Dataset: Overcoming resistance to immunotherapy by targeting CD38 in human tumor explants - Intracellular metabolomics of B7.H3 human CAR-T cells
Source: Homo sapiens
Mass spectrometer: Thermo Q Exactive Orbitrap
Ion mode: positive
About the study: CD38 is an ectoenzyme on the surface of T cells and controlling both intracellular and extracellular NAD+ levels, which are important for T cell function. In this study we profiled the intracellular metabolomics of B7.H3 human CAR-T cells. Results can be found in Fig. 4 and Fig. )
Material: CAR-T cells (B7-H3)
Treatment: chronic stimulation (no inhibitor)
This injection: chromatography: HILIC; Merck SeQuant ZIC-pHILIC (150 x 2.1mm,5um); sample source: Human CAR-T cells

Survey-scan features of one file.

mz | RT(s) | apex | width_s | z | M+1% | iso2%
115.087 | 65 | 2.5e6 | 5 | - | - | -
193.109 | 65 | 2.4e6 | 5 | - | - | -
139.098 | 65 | 2.4e6 | 5 | - | - | -
113.071 | 65 | 2.4e6 | 5 | - | - | -
156.077 | 65 | 2.4e6 | 5 | - | - | -
167.093 | 65 | 2.3e6 | 5 | - | - | -
102.066 | 65 | 2.3e6 | 5 | - | - | -
181.109 | 65 | 2.2e6 | 5 | - | - | -
144.113 | 65 | 2.1e6 | 5 | - | - | -
169.109 | 65 | 2.1e6 | 5 | - | - | -
141.077 | 65 | 1.9e6 | 5 | - | - | -
168.113 | 65 | 1.8e6 | 5 | - | - | -
131.082 | 65 | 1.8e6 | 5 | - | - | -
220.119 | 65 | 1.7e6 | 5 | - | - | -
116.082 | 65 | 1.6e6 | 5 | - | - | -
130.098 | 65 | 1.6e6 | 5 | - | - | -
87.092 | 65 | 1.6e6 | 5 | - | - | -
165.077 | 65 | 1.6e6 | 5 | - | - | -
197.104 | 65 | 1.6e6 | 5 | - | - | -
89.071 | 65 | 1.5e6 | 5 | - | - | -
194.104 | 65 | 1.5e6 | 5 | - | - | -
142.098 | 65 | 1.5e6 | 5 | - | - | -
217.120 | 65 | 1.4e6 | 5 | - | - | -
208.120 | 65 | 1.4e6 | 4 | - | - | -
184.108 | 65 | 1.3e6 | 5 | - | - | -
158.093 | 65 | 1.3e6 | 5 | - | - | -
206.104 | 65 | 1.2e6 | 5 | - | - | -
142.061 | 65 | 1.2e6 | 5 | - | - | -
191.093 | 65 | 1.2e6 | 5 | - | - | -
164.082 | 65 | 1.2e6 | 5 | - | - | -
183.088 | 65 | 1.2e6 | 5 | - | - | -
144.077 | 65 | 1.2e6 | 5 | - | - | -
209.104 | 65 | 1.1e6 | 5 | - | - | -
183.124 | 65 | 1.1e6 | 5 | - | - | -
182.093 | 65 | 1.1e6 | 5 | - | - | -
195.088 | 65 | 1.0e6 | 5 | - | - | -
143.082 | 65 | 1.0e6 | 5 | - | - | -
211.119 | 65 | 9.9e5 | 5 | - | - | -
172.108 | 65 | 9.8e5 | 7 | - | - | -
129.102 | 65 | 9.8e5 | 5 | - | - | -
178.098 | 65 | 9.3e5 | 5 | - | - | -
195.124 | 65 | 9.1e5 | 5 | - | - | -
185.104 | 65 | 9.0e5 | 5 | - | - | -
232.119 | 65 | 8.7e5 | 5 | - | - | -
84.056 | 65 | 8.7e5 | 5 | - | - | -
146.093 | 65 | 8.5e5 | 7 | - | - | -
223.119 | 65 | 8.3e5 | 5 | - | - | -
113.090 | 65 | 8.2e5 | 5 | - | - | -
222.135 | 65 | 8.2e5 | 5 | - | - | -
234.135 | 65 | 8.1e5 | 5 | - | - | -
99.092 | 65 | 7.9e5 | 5 | - | - | -
75.055 | 65 | 7.7e5 | 5 | - | - | -
171.088 | 65 | 7.6e5 | 7 | - | - | -
180.113 | 65 | 7.5e5 | 5 | - | - | -
236.114 | 65 | 7.4e5 | 5 | - | - | -
156.113 | 65 | 7.2e5 | 5 | - | - | -
180.088 | 65 | 7.1e5 | 5 | - | - | -
224.114 | 65 | 7.0e5 | 7 | - | - | -
100.051 | 65 | 7.0e5 | 5 | - | - | -
219.099 | 65 | 7.0e5 | 5 | - | - | -
238.130 | 65 | 6.9e5 | 7 | - | - | -
199.119 | 65 | 6.8e5 | 4 | - | - | -
196.120 | 65 | 6.7e5 | 5 | - | - | -
233.115 | 65 | 6.6e5 | 5 | - | - | -
182.104 | 65 | 6.5e5 | 5 | - | - | -
196.108 | 65 | 6.2e5 | 5 | - | - | -
250.130 | 65 | 6.2e5 | 7 | - | - | -
247.130 | 65 | 6.2e5 | 5 | - | - | -
222.099 | 65 | 6.0e5 | 7 | - | - | -
155.082 | 65 | 5.9e5 | 5 | - | - | -
181.072 | 65 | 5.8e5 | 5 | - | - | -
259.130 | 65 | 5.8e5 | 5 | - | - | -
210.099 | 65 | 5.7e5 | 6 | - | - | -
245.115 | 65 | 5.7e5 | 5 | - | - | -
127.050 | 65 | 5.6e5 | 5 | - | - | -
99.067 | 65 | 5.6e5 | 5 | - | - | -
221.103 | 65 | 5.5e5 | 5 | - | - | -
113.082 | 65 | 5.5e5 | 5 | - | - | -
169.072 | 65 | 5.5e5 | 5 | - | - | -
157.097 | 65 | 5.3e5 | 5 | - | - | -
100.087 | 65 | 5.3e5 | 5 | - | - | -
246.135 | 65 | 5.2e5 | 5 | - | - | -
114.103 | 65 | 5.0e5 | 5 | - | - | -
194.093 | 65 | 4.9e5 | 5 | - | - | -
180.077 | 65 | 4.9e5 | 5 | - | - | -
198.088 | 65 | 4.8e5 | 8 | - | - | -
166.109 | 65 | 4.7e5 | 5 | - | - | -
203.104 | 65 | 4.6e5 | 7 | - | - | -
235.130 | 65 | 4.6e5 | 7 | - | - | -
231.135 | 65 | 4.5e5 | 5 | - | - | -
182.129 | 65 | 4.3e5 | 5 | - | - | -
198.124 | 65 | 4.2e5 | 5 | - | - | -
261.146 | 65 | 4.2e5 | 5 | - | - | -
85.040 | 65 | 4.2e5 | 5 | - | - | -
209.140 | 65 | 3.9e5 | 7 | - | - | -
153.102 | 65 | 3.9e5 | 5 | - | - | -
143.093 | 65 | 3.9e5 | 15 | - | - | -
114.055 | 65 | 3.8e5 | 6 | - | - | -
100.039 | 65 | 3.8e5 | 5 | - | - | -
186.124 | 65 | 3.8e5 | 5 | - | - | -
207.088 | 65 | 3.7e5 | 5 | - | - | -
273.146 | 65 | 3.7e5 | 5 | - | - | -
205.120 | 65 | 3.6e5 | 6 | - | - | -
225.098 | 65 | 3.5e5 | 8 | - | - | -
243.135 | 65 | 3.5e5 | 5 | - | - | -
252.109 | 65 | 3.2e5 | 6 | - | - | -
234.099 | 65 | 3.1e5 | 6 | - | - | -
168.088 | 65 | 3.1e5 | 5 | - | - | -
208.108 | 65 | 3.0e5 | 5 | - | - | -
88.051 | 65 | 2.9e5 | 15 | - | - | -
96.056 | 65 | 2.8e5 | 6 | - | - | -
173.092 | 65 | 2.7e5 | 5 | - | - | -
211.181 | 67 | 4.7e5 | 71 | - | - | -
163.098 | 73 | 2.1e6 | 7 | - | - | -
149.082 | 73 | 2.1e6 | 7 | - | - | -
152.082 | 73 | 2.0e6 | 7 | 1 | 8 | -
193.109 | 73 | 1.9e6 | 6 | - | - | -
155.093 | 73 | 1.9e6 | 6 | - | - | -
167.093 | 73 | 1.8e6 | 7 | - | - | -
156.077 | 73 | 1.7e6 | 6 | - | - | -
170.093 | 73 | 1.6e6 | 6 | - | - | -
117.066 | 73 | 1.6e6 | 6 | - | - | -
113.071 | 73 | 1.6e6 | 7 | - | - | -
123.067 | 73 | 1.4e6 | 7 | - | - | -
181.109 | 73 | 1.4e6 | 7 | - | - | -
139.098 | 73 | 1.4e6 | 7 | - | - | -
175.098 | 73 | 1.4e6 | 7 | - | - | -
169.109 | 73 | 1.3e6 | 6 | - | - | -
164.093 | 73 | 1.3e6 | 7 | - | - | -
150.103 | 73 | 1.3e6 | 7 | - | - | -
141.077 | 73 | 1.3e6 | 6 | - | - | -
138.103 | 73 | 1.2e6 | 7 | - | - | -
165.077 | 73 | 1.2e6 | 7 | - | - | -
217.120 | 73 | 1.2e6 | 6 | - | - | -
168.113 | 73 | 1.2e6 | 7 | - | - | -
220.119 | 73 | 1.2e6 | 7 | - | - | -
194.104 | 73 | 1.1e6 | 6 | - | - | -
114.066 | 73 | 1.1e6 | 7 | - | - | -
206.104 | 73 | 1.1e6 | 7 | - | - | -
191.093 | 73 | 1.1e6 | 7 | - | - | -
144.113 | 73 | 1.0e6 | 7 | - | - | -
153.077 | 73 | 1.0e6 | 7 | - | - | -
148.087 | 73 | 1.0e6 | 7 | - | - | -
178.109 | 73 | 1.0e6 | 7 | - | - | -
202.109 | 73 | 1.0e6 | 7 | - | - | -
131.082 | 73 | 1.0e6 | 6 | - | - | -
197.104 | 73 | 9.9e5 | 6 | - | - | -
164.082 | 73 | 9.9e5 | 7 | - | - | -
208.120 | 73 | 9.9e5 | 7 | - | - | -
184.108 | 73 | 9.8e5 | 6 | - | - | -
177.114 | 73 | 9.4e5 | 7 | - | - | -
176.093 | 73 | 8.7e5 | 7 | - | - | -
195.088 | 73 | 8.7e5 | 7 | - | - | -
182.093 | 73 | 8.6e5 | 7 | - | - | -
205.109 | 73 | 8.5e5 | 7 | - | - | -
209.104 | 73 | 8.4e5 | 7 | - | - | -
161.082 | 73 | 8.4e5 | 7 | - | - | -
142.061 | 73 | 8.3e5 | 6 | - | - | -
232.119 | 73 | 8.1e5 | 7 | - | - | -
183.088 | 73 | 7.8e5 | 7 | - | - | -
218.104 | 73 | 7.4e5 | 7 | - | - | -
178.098 | 73 | 7.2e5 | 6 | - | - | -
158.093 | 73 | 6.9e5 | 6 | - | - | -
134.071 | 73 | 6.7e5 | 7 | - | - | -
219.099 | 73 | 6.6e5 | 6 | - | - | -
124.051 | 73 | 6.6e5 | 7 | - | - | -
211.119 | 73 | 6.6e5 | 6 | - | - | -
234.135 | 73 | 6.5e5 | 7 | - | - | -
143.082 | 73 | 6.4e5 | 7 | - | - | -
189.114 | 73 | 6.4e5 | 7 | - | - | -
195.124 | 73 | 6.3e5 | 7 | - | - | -
123.055 | 73 | 6.2e5 | 7 | - | - | -
183.124 | 73 | 6.2e5 | 6 | - | - | -
129.066 | 73 | 6.1e5 | 7 | - | - | -
236.114 | 73 | 6.0e5 | 7 | - | - | -
180.113 | 73 | 6.0e5 | 6 | - | - | -
216.125 | 73 | 5.9e5 | 7 | - | - | -
109.076 | 73 | 5.8e5 | 7 | - | - | -
108.056 | 73 | 5.7e5 | 7 | - | - | -
223.119 | 73 | 5.6e5 | 7 | - | - | -
177.077 | 73 | 5.6e5 | 7 | - | - | -
259.130 | 73 | 5.5e5 | 7 | - | - | -
204.125 | 73 | 5.5e5 | 7 | - | - | -
224.114 | 73 | 5.4e5 | 6 | - | - | -
222.135 | 73 | 5.3e5 | 7 | - | - | -
180.088 | 73 | 5.3e5 | 7 | - | - | -
233.115 | 73 | 5.2e5 | 7 | - | - | -
181.072 | 73 | 5.1e5 | 6 | - | - | -
247.130 | 73 | 5.1e5 | 7 | - | - | -
185.104 | 73 | 5.1e5 | 6 | - | - | -
172.108 | 73 | 5.0e5 | 6 | - | - | -
250.130 | 73 | 5.0e5 | 7 | - | - | -
155.082 | 73 | 5.0e5 | 7 | - | - | -
129.102 | 73 | 5.0e5 | 7 | - | - | -
221.104 | 73 | 4.8e5 | 7 | - | - | -
246.135 | 73 | 4.8e5 | 7 | - | - | -
182.104 | 73 | 4.8e5 | 6 | - | - | -
196.108 | 73 | 4.7e5 | 6 | - | - | -
238.130 | 73 | 4.6e5 | 6 | - | - | -
245.115 | 73 | 4.6e5 | 7 | - | - | -
192.088 | 73 | 4.6e5 | 7 | - | - | -
187.098 | 73 | 4.5e5 | 7 | - | - | -
199.119 | 73 | 4.4e5 | 6 | - | - | -
210.099 | 73 | 4.4e5 | 7 | - | - | -
222.099 | 73 | 4.4e5 | 7 | - | - | -
196.120 | 73 | 4.4e5 | 6 | - | - | -
229.120 | 73 | 4.4e5 | 6 | - | - | -
146.093 | 73 | 4.3e5 | 7 | - | - | -
244.119 | 73 | 4.2e5 | 6 | - | - | -
207.088 | 73 | 4.2e5 | 7 | - | - | -
235.130 | 73 | 4.1e5 | 7 | - | - | -
127.050 | 73 | 4.1e5 | 7 | - | - | -
186.088 | 73 | 4.0e5 | 6 | - | - | -
248.114 | 73 | 3.9e5 | 7 | - | - | -
214.109 | 73 | 3.9e5 | 7 | - | - | -
194.093 | 73 | 3.9e5 | 7 | - | - | -
221.115 | 73 | 3.9e5 | 5 | - | - | -
212.114 | 73 | 3.9e5 | 6 | - | - | -
180.077 | 73 | 3.8e5 | 7 | - | - | -
203.093 | 73 | 3.8e5 | 6 | - | - | -
273.146 | 73 | 3.8e5 | 8 | - | - | -
219.124 | 73 | 3.8e5 | 7 | - | - | -
198.099 | 73 | 3.8e5 | 8 | - | - | -
261.146 | 73 | 3.8e5 | 6 | - | - | -
230.104 | 73 | 3.7e5 | 7 | - | - | -
162.103 | 73 | 3.7e5 | 7 | - | - | -
173.082 | 73 | 3.7e5 | 7 | - | - | -
141.102 | 73 | 3.7e5 | 7 | - | - | -
174.078 | 73 | 3.6e5 | 7 | - | - | -
204.088 | 73 | 3.6e5 | 7 | - | - | -
262.130 | 73 | 3.5e5 | 8 | - | - | -
263.125 | 73 | 3.5e5 | 7 | - | - | -
203.104 | 73 | 3.5e5 | 7 | - | - | -
227.114 | 73 | 3.5e5 | 8 | - | - | -
152.093 | 73 | 3.4e5 | 7 | - | - | -
113.082 | 73 | 3.4e5 | 7 | - | - | -
277.141 | 73 | 3.3e5 | 6 | - | - | -
235.119 | 73 | 3.3e5 | 7 | - | - | -
157.097 | 73 | 3.3e5 | 7 | - | - | -
217.109 | 73 | 3.3e5 | 7 | - | - | -
198.124 | 73 | 3.3e5 | 7 | - | - | -
121.076 | 73 | 3.2e5 | 7 | - | - | -
231.135 | 73 | 3.2e5 | 7 | - | - | -
286.141 | 73 | 3.2e5 | 12 | - | - | -
271.130 | 73 | 3.1e5 | 7 | - | - | -
243.135 | 73 | 3.1e5 | 7 | - | - | -
169.072 | 73 | 3.0e5 | 7 | - | - | -
228.124 | 73 | 3.0e5 | 7 | - | - | -
225.135 | 73 | 3.0e5 | 7 | - | - | -
275.125 | 73 | 3.0e5 | 7 | - | - | -
221.140 | 73 | 2.9e5 | 21 | - | - | -
241.120 | 73 | 2.9e5 | 7 | - | - | -
182.129 | 73 | 2.9e5 | 7 | - | - | -
234.099 | 73 | 2.8e5 | 7 | - | - | -
218.140 | 73 | 2.8e5 | 14 | - | - | -
252.109 | 73 | 2.8e5 | 7 | - | - | -
226.130 | 73 | 2.8e5 | 6 | - | - | -
166.109 | 73 | 2.7e5 | 7 | - | - | -
249.146 | 73 | 2.7e5 | 9 | - | - | -
274.141 | 73 | 2.7e5 | 8 | - | - | -
237.135 | 73 | 2.7e5 | 12 | - | - | -
123.075 | 73 | 2.7e5 | 7 | - | - | -
264.146 | 73 | 2.7e5 | 14 | - | - | -
254.125 | 73 | 2.7e5 | 8 | - | - | -
198.088 | 73 | 2.6e5 | 8 | - | - | -
289.141 | 73 | 2.6e5 | 9 | - | - | -
240.109 | 73 | 2.6e5 | 8 | - | - | -
128.082 | 75 | 1.7e6 | 7 | - | - | -
145.097 | 75 | 1.6e6 | 6 | - | - | -
115.087 | 75 | 1.4e6 | 6 | - | - | -
142.098 | 75 | 1.1e6 | 7 | - | - | -
102.066 | 75 | 8.0e5 | 6 | - | - | -
116.082 | 75 | 7.9e5 | 6 | - | - | -
130.098 | 75 | 7.1e5 | 6 | - | - | -
144.077 | 75 | 6.5e5 | 7 | - | - | -
192.125 | 75 | 6.0e5 | 7 | - | - | -
84.056 | 75 | 5.4e5 | 6 | - | - | -
156.113 | 75 | 3.8e5 | 7 | - | - | -
171.088 | 75 | 3.8e5 | 7 | - | - | -
251.125 | 75 | 3.5e5 | 14 | - | - | -
75.055 | 75 | 3.4e5 | 6 | - | - | -
99.067 | 75 | 3.0e5 | 6 | - | - | -
114.103 | 75 | 2.8e5 | 6 | - | - | -
186.124 | 75 | 2.8e5 | 6 | - | - | -
219.135 | 75 | 2.8e5 | 6 | - | - | -
200.103 | 75 | 2.7e5 | 6 | - | - | -
100.039 | 75 | 2.6e5 | 8 | - | - | -
119.082 | 76 | 1.3e6 | 6 | - | - | -
193.109 | 82 | 2.0e6 | 14 | - | - | -
155.093 | 82 | 1.9e6 | 14 | - | - | -
117.066 | 82 | 1.9e6 | 5 | - | - | -
139.098 | 82 | 1.8e6 | 14 | - | - | -
169.109 | 82 | 1.7e6 | 5 | - | - | -
181.109 | 82 | 1.6e6 | 14 | - | - | -
123.067 | 82 | 1.6e6 | 14 | - | - | -
141.077 | 82 | 1.4e6 | 5 | - | - | -
220.119 | 82 | 1.3e6 | 5 | - | - | -
142.098 | 82 | 1.2e6 | 14 | - | - | -
197.104 | 82 | 1.1e6 | 12 | - | - | -
131.082 | 82 | 1.1e6 | 5 | - | - | -
206.104 | 82 | 1.1e6 | 14 | - | - | -
208.120 | 82 | 1.1e6 | 5 | - | - | -
178.109 | 82 | 1.1e6 | 14 | - | - | -
176.093 | 82 | 1.0e6 | 14 | - | - | -
209.104 | 82 | 1.0e6 | 5 | - | - | -
182.093 | 82 | 8.8e5 | 14 | - | - | -
183.124 | 82 | 8.1e5 | 12 | - | - | -
234.135 | 82 | 6.4e5 | 5 | - | - | -
172.108 | 82 | 6.1e5 | 5 | - | - | -
222.135 | 82 | 5.9e5 | 5 | - | - | -
236.114 | 82 | 5.7e5 | 20 | - | - | -
259.130 | 82 | 5.3e5 | 13 | - | - | -
99.092 | 82 | 5.3e5 | 13 | - | - | -
182.104 | 82 | 4.9e5 | 12 | - | - | -
185.104 | 82 | 4.9e5 | 13 | - | - | -
196.120 | 82 | 4.8e5 | 13 | - | - | -
199.119 | 82 | 4.7e5 | 5 | - | - | -
246.135 | 82 | 4.7e5 | 5 | - | - | -
210.099 | 82 | 4.4e5 | 13 | - | - | -
181.072 | 82 | 4.4e5 | 13 | - | - | -
244.119 | 82 | 4.3e5 | 5 | - | - | -
238.130 | 82 | 4.3e5 | 13 | - | - | -
203.104 | 82 | 4.1e5 | 5 | - | - | -
180.077 | 82 | 4.1e5 | 13 | - | - | -
261.146 | 82 | 4.0e5 | 13 | - | - | -
221.115 | 82 | 4.0e5 | 5 | - | - | -
174.078 | 82 | 3.9e5 | 13 | - | - | -
222.099 | 82 | 3.9e5 | 13 | - | - | -
231.135 | 82 | 3.9e5 | 5 | - | - | -
74.079 | 82 | 3.7e5 | 13 | - | - | -
212.114 | 82 | 3.6e5 | 13 | - | - | -
217.109 | 82 | 3.4e5 | 5 | - | - | -
243.135 | 82 | 3.4e5 | 5 | - | - | -
225.135 | 82 | 3.3e5 | 13 | - | - | -
167.129 | 82 | 3.3e5 | 5 | - | - | -
179.129 | 82 | 2.7e5 | 4 | - | - | -
119.082 | 88 | 1.8e6 | 15 | - | - | -
128.118 | 88 | 9.8e5 | 8 | - | - | -
153.114 | 88 | 9.5e5 | 9 | - | - | -
86.084 | 88 | 3.8e5 | 7 | - | - | -
115.087 | 89 | 1.6e6 | 12 | - | - | -
102.066 | 89 | 1.2e6 | 12 | - | - | -
87.092 | 89 | 1.2e6 | 13 | - | - | -
89.071 | 89 | 8.8e5 | 12 | - | - | -
144.077 | 89 | 8.0e5 | 12 | - | - | -
146.093 | 89 | 5.1e5 | 8 | - | - | -
224.114 | 89 | 4.9e5 | 13 | - | - | -
248.114 | 89 | 3.6e5 | 13 | - | - | -
263.125 | 89 | 3.1e5 | 15 | - | - | -
173.104 | 89 | 3.0e5 | 15 | - | - | -
100.087 | 89 | 2.8e5 | 13 | - | - | -
235.130 | 91 | 3.9e5 | 13 | - | - | -
271.130 | 91 | 3.1e5 | 5 | - | - | -
241.120 | 91 | 2.8e5 | 11 | - | - | -
603.536 | 94 | 4.5e5 | 14 | 1 | 51 | -
884.545 | 94 | 2.6e5 | 7 | - | - | -
654.333 | 95 | 2.5e6 | 9 | 1 | 35 | -
904.592 | 95 | 1.8e6 | 10 | 1 | 59 | -
774.544 | 95 | 1.3e6 | 15 | 1 | 54 | -
776.233 | 95 | 1.0e6 | 10 | 1 | 62 | 43
902.577 | 95 | 9.7e5 | 10 | 1 | 55 | -
627.535 | 95 | 7.6e5 | 12 | 1 | 44 | -
838.561 | 95 | 5.9e5 | 10 | - | - | -
880.590 | 95 | 5.2e5 | 13 | 1 | 61 | -
887.564 | 95 | 4.5e5 | 14 | 1 | 43 | -
885.549 | 95 | 4.2e5 | 5 | 1 | 87 | -
788.548 | 95 | 4.2e5 | 12 | 1 | 54 | -
629.551 | 95 | 4.1e5 | 13 | - | - | -
812.546 | 95 | 3.7e5 | 14 | - | - | -
625.519 | 95 | 3.7e5 | 14 | - | - | -
814.564 | 95 | 3.3e5 | 15 | - | - | -
840.574 | 95 | 2.7e5 | 5 | - | - | -
339.290 | 95 | 2.6e5 | 5 | - | - | -
702.214 | 96 | 1.1e6 | 10 | - | - | -
773.625 | 96 | 8.7e5 | 22 | 1 | 41 | -
773.588 | 96 | 7.1e5 | 17 | - | - | -
663.455 | 96 | 6.8e5 | 12 | 1 | 48 | -
680.480 | 96 | 6.7e5 | 14 | 1 | 46 | -
637.306 | 96 | 6.4e5 | 10 | - | - | -
839.634 | 96 | 5.3e5 | 15 | 1 | 59 | -
862.631 | 96 | 4.7e5 | 15 | 1 | 56 | -
732.590 | 96 | 4.6e5 | 18 | - | - | -
638.337 | 96 | 4.4e5 | 9 | - | - | -
779.578 | 96 | 4.3e5 | 20 | - | - | -
822.601 | 96 | 4.2e5 | 15 | 1 | 67 | -
823.640 | 96 | 3.5e5 | 14 | - | - | -
854.570 | 96 | 3.3e5 | 13 | - | - | -
813.621 | 97 | 1.7e6 | 16 | - | - | -
780.554 | 97 | 1.6e6 | 16 | 1 | 50 | -
816.589 | 97 | 1.2e6 | 15 | 1 | 56 | -
554.177 | 97 | 1.2e6 | 10 | 1 | 47 | 27
703.215 | 97 | 8.6e5 | 8 | 1 | 64 | 29
722.512 | 97 | 6.7e5 | 15 | 1 | 54 | -
87.400 | 97 | 6.4e5 | 16 | - | - | -
830.570 | 97 | 4.6e5 | 14 | 1 | 56 | -
480.158 | 97 | 4.6e5 | 10 | 1 | 48 | -
797.588 | 97 | 3.5e5 | 12 | - | - | -
89.842 | 97 | 3.5e5 | 14 | - | - | -
762.541 | 97 | 2.9e5 | 9 | - | - | -
87.511 | 97 | 2.8e5 | 16 | - | - | -
